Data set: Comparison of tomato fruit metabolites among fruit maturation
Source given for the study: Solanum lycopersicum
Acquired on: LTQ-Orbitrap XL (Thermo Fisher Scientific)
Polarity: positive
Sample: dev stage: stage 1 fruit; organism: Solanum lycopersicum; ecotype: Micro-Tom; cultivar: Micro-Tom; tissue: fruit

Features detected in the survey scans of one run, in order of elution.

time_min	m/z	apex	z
25.29	127.039	7.0e5	-
25.29	258.639	5.8e5	2
25.29	540.309	5.5e5	1
25.29	1035.626	5.5e5	-
25.29	289.092	5.4e5	-
25.29	544.739	5.3e5	-
25.29	327.415	5.2e5	-
25.29	646.024	4.0e5	-
25.29	133.050	3.5e5	-
25.29	258.890	3.3e5	-
25.29	131.574	3.3e5	-
25.29	539.301	3.2e5	-
25.29	421.134	3.1e5	-
25.29	577.380	3.1e5	-
25.29	1043.066	3.1e5	-
25.29	589.197	2.9e5	-
25.31	526.808	4.8e5	-
25.31	583.801	4.4e5	2
25.31	355.160	4.2e5	-
25.31	544.236	4.2e5	-
25.31	199.023	3.7e5	-
25.31	327.419	3.3e5	-
25.33	115.062	6.3e6	-
25.33	474.182	5.8e5	1
25.33	578.301	3.4e5	-
25.33	578.511	3.4e5	-
25.33	578.290	3.3e5	-
25.35	578.338	3.8e5	1
25.37	1034.614	4.6e5	-
25.39	114.951	7.1e6	-
25.39	1067.573	4.4e6	2
25.39	416.340	4.3e5	1
25.39	199.026	3.8e5	-
25.41	578.388	1.4e6	-
25.41	578.452	6.8e5	-
25.41	118.675	3.5e5	-
25.41	1034.433	3.1e5	-
25.43	127.039	5.6e5	-
25.43	1034.492	3.5e5	-
25.45	536.758	5.0e6	2
